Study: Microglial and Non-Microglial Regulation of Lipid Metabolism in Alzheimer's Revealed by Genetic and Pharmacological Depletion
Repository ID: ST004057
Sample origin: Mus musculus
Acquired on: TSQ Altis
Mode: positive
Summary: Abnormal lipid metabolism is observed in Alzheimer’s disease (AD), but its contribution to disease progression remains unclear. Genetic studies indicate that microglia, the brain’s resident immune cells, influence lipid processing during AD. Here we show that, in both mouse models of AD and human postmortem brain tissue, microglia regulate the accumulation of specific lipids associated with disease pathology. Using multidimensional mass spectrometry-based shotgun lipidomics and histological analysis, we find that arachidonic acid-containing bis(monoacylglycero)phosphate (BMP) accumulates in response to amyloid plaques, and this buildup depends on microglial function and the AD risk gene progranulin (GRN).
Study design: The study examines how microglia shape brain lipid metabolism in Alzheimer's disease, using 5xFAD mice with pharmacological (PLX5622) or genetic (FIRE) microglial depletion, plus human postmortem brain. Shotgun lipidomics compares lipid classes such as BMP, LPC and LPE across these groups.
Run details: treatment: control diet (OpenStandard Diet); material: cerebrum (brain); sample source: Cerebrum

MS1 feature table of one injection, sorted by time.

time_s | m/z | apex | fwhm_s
67 | 607.9 | 1.0e5 | 9
80 | 635.3 | 9.8e4 | 4
80 | 911.1 | 9.2e4 | 5
83 | 981.0 | 9.0e4 | 18
84 | 720.0 | 8.3e4 | 6
85 | 644.8 | 1.0e5 | 9
85 | 865.1 | 6.2e4 | 6
87 | 978.9 | 9.0e4 | 7
87 | 607.4 | 9.7e4 | 11
87 | 667.8 | 9.3e4 | 6
89 | 626.1 | 1.0e5 | 10
89 | 641.1 | 1.0e5 | 10
89 | 857.3 | 9.8e4 | 4
89 | 938.0 | 9.0e4 | 11
90 | 622.9 | 1.0e5 | 10
90 | 726.9 | 1.0e5 | 11
90 | 636.3 | 9.3e4 | 10
91 | 607.0 | 1.1e5 | 6
93 | 639.4 | 1.1e5 | 4
93 | 665.4 | 1.0e5 | 19
93 | 867.1 | 9.9e4 | 8
94 | 923.2 | 9.1e4 | 19
94 | 635.8 | 8.2e4 | 7
94 | 636.6 | 7.0e4 | 6
95 | 960.2 | 9.8e4 | 13
95 | 606.1 | 7.5e4 | 20
96 | 635.0 | 1.1e5 | 10
97 | 957.8 | 1.0e5 | 15
97 | 998.0 | 9.5e4 | 9
98 | 962.1 | 1.0e5 | 17
98 | 649.8 | 8.7e4 | 17
99 | 636.3 | 1.0e5 | 21
99 | 937.0 | 1.0e5 | 16
99 | 622.0 | 8.6e4 | 14
100 | 987.5 | 9.5e4 | 9
101 | 929.1 | 8.7e4 | 10
103 | 964.3 | 1.0e5 | 7
103 | 898.2 | 9.8e4 | 5
103 | 604.8 | 9.8e4 | 9
103 | 909.1 | 1.1e5 | 14
103 | 931.2 | 1.0e5 | 14
103 | 664.2 | 9.4e4 | 7
104 | 925.4 | 9.6e4 | 17
104 | 893.2 | 9.2e4 | 6
104 | 650.7 | 8.6e4 | 8
105 | 660.4 | 1.0e5 | 17
105 | 999.5 | 9.3e4 | 6
106 | 952.8 | 1.0e5 | 8
106 | 985.7 | 9.9e4 | 8
106 | 666.7 | 9.6e4 | 5
107 | 937.9 | 9.9e4 | 13
107 | 942.0 | 9.6e4 | 8
107 | 959.4 | 8.7e4 | 14
107 | 907.4 | 9.7e4 | 13
107 | 605.9 | 9.4e4 | 5
108 | 619.2 | 9.8e4 | 5
108 | 607.7 | 7.2e4 | 6
110 | 966.2 | 9.4e4 | 6
111 | 954.7 | 8.1e4 | 6
111 | 943.9 | 7.6e4 | 3
112 | 961.0 | 8.3e4 | 7
112 | 634.9 | 7.8e4 | 7
113 | 862.1 | 1.0e5 | 9
113 | 627.8 | 8.5e4 | 13
114 | 992.1 | 9.5e4 | 21
114 | 962.5 | 8.8e4 | 10
114 | 948.9 | 8.4e4 | 14
115 | 930.6 | 8.7e4 | 5
115 | 659.6 | 7.8e4 | 7
116 | 940.3 | 9.7e4 | 6
118 | 999.5 | 7.9e4 | 10
